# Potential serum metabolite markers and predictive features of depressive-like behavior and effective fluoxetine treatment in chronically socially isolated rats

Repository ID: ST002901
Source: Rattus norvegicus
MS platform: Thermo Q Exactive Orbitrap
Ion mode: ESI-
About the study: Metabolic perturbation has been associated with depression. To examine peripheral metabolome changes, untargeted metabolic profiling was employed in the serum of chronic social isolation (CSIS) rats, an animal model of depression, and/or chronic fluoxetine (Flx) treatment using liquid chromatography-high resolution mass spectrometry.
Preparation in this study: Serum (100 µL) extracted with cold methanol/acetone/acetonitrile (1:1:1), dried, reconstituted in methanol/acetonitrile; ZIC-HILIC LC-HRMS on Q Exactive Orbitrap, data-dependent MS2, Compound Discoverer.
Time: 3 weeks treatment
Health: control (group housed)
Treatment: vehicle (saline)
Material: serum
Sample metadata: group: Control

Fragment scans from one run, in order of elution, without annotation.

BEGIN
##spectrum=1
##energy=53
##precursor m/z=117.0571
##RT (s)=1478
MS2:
- 66.8990[430]
- 66.9986[382]
- 71.0502[549]
- 73.0298[499]
- 77.0135[455]
- 99.9267[999]
END

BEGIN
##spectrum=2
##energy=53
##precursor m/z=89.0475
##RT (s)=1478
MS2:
- 71.0139[999]
- 87.0093[710]
END

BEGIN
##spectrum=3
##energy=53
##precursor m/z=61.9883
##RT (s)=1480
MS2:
- 61.9884[999]
END

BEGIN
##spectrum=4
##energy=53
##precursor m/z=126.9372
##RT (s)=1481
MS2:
- 82.9465[999]
- 90.6470[343]
END

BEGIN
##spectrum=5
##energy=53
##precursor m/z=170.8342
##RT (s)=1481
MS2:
- 57.5393[318]
- 61.8558[401]
- 114.2434[420]
- 164.8432[402]
- 170.8343[999]
END

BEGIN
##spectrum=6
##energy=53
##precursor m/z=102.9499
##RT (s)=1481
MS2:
- 57.0343[531]
- 59.0137[999]
- 91.9785[348]
- 92.0647[358]
END

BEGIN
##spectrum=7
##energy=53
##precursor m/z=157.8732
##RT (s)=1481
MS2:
- 54.5249[158]
- 57.9756[999]
- 82.6096[222]
END

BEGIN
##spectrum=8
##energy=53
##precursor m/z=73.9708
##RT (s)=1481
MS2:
- 50.1637[755]
- 50.2194[765]
- 50.7412[834]
- 51.1988[801]
- 52.3714[803]
- 54.9091[902]
- 55.1653[869]
- 55.6258[843]
- 64.8699[810]
- 72.3237[999]
END

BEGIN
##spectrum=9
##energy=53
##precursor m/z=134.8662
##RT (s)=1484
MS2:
- 55.1007[78]
- 78.7622[127]
- 85.9071[94]
- 91.5514[96]
- 134.8668[999]
END

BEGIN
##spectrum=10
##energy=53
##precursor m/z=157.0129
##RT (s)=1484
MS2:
- 50.3508[159]
- 55.1932[175]
- 74.8801[211]
- 81.9694[187]
- 89.0250[999]
- 93.5529[237]
- 103.6853[262]
- 121.1716[220]
- 121.1804[234]
END

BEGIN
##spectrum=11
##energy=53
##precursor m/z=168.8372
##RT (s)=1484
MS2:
- 53.3105[443]
- 78.1646[502]
- 104.2777[647]
- 105.9583[605]
- 147.2688[529]
- 168.8375[999]
END

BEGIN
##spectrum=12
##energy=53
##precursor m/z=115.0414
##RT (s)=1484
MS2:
- 55.0824[820]
- 58.0246[787]
- 58.6358[924]
- 86.0778[939]
- 90.1375[999]
END

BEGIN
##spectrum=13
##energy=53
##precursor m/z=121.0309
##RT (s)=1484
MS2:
- 51.4363[215]
- 54.2800[200]
- 66.6738[212]
- 78.8028[288]
- 83.1536[229]
- 87.1822[239]
- 115.8304[246]
- 121.0308[999]
END

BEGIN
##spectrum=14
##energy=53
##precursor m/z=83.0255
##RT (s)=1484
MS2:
- 50.9692[270]
- 54.1695[263]
- 55.6355[305]
- 65.3257[289]
- 70.8507[272]
- 71.6206[316]
- 83.0256[999]
END

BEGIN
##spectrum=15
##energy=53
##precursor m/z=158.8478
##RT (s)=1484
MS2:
- 50.1088[814]
- 53.7411[848]
- 59.5069[885]
- 79.4644[758]
- 81.2376[999]
- 82.2653[796]
- 87.7554[837]
- 120.4137[921]
END

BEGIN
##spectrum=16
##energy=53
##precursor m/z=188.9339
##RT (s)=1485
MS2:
- 81.3351[641]
- 97.2425[662]
- 135.7311[744]
- 144.9607[999]
- 157.4185[691]
END

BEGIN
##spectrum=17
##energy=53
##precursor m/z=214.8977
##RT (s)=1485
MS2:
- 85.0570[903]
- 87.8141[628]
- 88.5735[679]
- 91.9762[805]
- 104.3257[649]
- 115.9545[653]
- 166.6686[999]
- 171.4359[679]
END

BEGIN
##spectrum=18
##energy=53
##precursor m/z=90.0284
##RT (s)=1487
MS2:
- 66.0129[45]
- 66.3835[47]
- 90.0285[999]
END

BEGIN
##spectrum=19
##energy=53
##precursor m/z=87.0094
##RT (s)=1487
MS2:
- 53.0233[160]
- 53.0574[173]
- 53.9519[175]
- 61.9635[189]
- 66.0131[199]
- 71.9072[179]
- 78.9195[185]
- 87.0094[999]
END

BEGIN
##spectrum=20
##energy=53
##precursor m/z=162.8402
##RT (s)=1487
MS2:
- 53.6422[132]
- 64.6740[109]
- 134.1762[132]
- 162.8406[999]
END

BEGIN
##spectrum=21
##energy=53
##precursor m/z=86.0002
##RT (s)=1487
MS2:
- 58.4266[377]
- 60.7339[363]
- 62.5074[462]
- 72.3340[414]
- 80.8721[416]
- 82.5549[422]
- 86.0002[999]
END

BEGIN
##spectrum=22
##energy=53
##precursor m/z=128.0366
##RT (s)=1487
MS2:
- 51.4212[460]
- 54.1160[404]
- 61.5403[382]
- 82.1029[428]
- 98.9267[510]
- 121.6248[532]
- 128.0367[999]
END

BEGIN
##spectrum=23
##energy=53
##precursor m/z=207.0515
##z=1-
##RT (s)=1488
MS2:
- 50.9881[686]
- 51.1865[746]
- 67.0507[680]
- 69.3641[913]
- 75.3490[735]
- 75.6200[761]
- 95.2252[999]
- 99.0109[972]
- 137.3165[753]
END

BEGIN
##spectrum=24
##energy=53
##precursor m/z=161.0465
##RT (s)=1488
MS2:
- 54.0589[877]
- 54.3818[841]
- 60.0726[994]
- 68.8152[984]
- 84.8617[961]
- 94.2909[927]
- 96.1637[999]
- 124.5051[905]
END

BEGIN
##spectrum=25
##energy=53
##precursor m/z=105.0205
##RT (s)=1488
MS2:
- 59.0138[926]
- 71.1946[942]
- 86.0264[999]
- 89.2159[890]
END

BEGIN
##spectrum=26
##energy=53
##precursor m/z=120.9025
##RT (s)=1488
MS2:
- 50.6324[878]
- 51.6922[867]
- 54.4840[792]
- 69.6746[999]
- 70.6223[940]
- 94.8194[928]
END

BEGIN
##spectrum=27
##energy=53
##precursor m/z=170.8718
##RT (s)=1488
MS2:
- 78.1017[867]
- 85.0869[936]
- 122.8659[999]
END

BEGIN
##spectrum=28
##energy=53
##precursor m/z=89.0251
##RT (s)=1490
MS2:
- 71.0140[30]
- 87.0093[21]
- 89.0251[999]
END

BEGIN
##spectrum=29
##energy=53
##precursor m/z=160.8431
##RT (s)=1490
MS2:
- 50.9695[54]
- 131.0359[73]
- 149.1233[67]
- 160.8433[999]
END

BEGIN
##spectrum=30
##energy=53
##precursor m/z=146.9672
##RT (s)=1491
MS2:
- 57.8915[43]
- 58.9587[60]
- 61.9882[999]
- 77.0902[44]
- 89.0250[82]
- 102.9498[55]
END

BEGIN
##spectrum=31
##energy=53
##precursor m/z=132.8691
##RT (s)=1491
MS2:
- 62.8387[118]
- 82.8784[119]
- 108.1648[118]
- 132.8691[999]
END

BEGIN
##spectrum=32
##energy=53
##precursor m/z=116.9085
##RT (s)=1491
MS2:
- 60.9036[586]
- 63.9015[500]
- 71.0502[740]
- 75.0605[593]
- 99.9266[999]
- 112.0907[552]
END

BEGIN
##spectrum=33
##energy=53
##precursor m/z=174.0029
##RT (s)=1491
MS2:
- 53.9178[65]
- 61.9883[999]
- 91.9738[115]
- 102.8993[92]
END

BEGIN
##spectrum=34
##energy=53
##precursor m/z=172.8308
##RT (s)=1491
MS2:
- 53.4293[601]
- 79.8996[673]
- 98.4885[659]
- 99.8286[640]
- 167.3222[740]
- 172.8317[999]
END

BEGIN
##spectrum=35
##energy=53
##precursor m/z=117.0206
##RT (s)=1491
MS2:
- 57.3644[258]
- 68.6318[298]
- 78.3642[281]
- 80.3470[256]
- 99.9268[999]
- 108.5028[344]
END

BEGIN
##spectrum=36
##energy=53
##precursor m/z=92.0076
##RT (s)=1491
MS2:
- 60.1672[898]
- 69.3570[956]
- 71.2187[858]
- 76.0844[999]
- 84.8682[998]
END

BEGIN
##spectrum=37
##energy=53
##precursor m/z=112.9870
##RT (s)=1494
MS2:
- 54.2765[119]
- 68.9958[999]
- 91.9718[139]
- 105.7494[136]
END

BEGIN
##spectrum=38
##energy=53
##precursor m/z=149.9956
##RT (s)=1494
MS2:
- 55.3306[517]
- 63.6638[616]
- 64.2711[656]
- 84.7712[579]
- 97.8869[619]
- 114.1600[770]
- 140.9047[739]
- 149.9955[999]
END

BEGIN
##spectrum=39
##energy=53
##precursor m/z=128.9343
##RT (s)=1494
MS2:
- 53.1241[689]
- 53.7313[554]
- 55.9686[601]
- 63.2111[563]
- 64.7164[624]
- 69.7039[742]
- 84.9436[999]
- 86.3566[643]
- 113.0965[717]
END

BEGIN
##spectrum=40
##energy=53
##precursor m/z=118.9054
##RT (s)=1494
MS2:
- 58.5944[839]
- 62.4409[963]
- 71.0565[854]
- 79.0119[999]
- 93.7298[914]
- 102.3621[919]
END
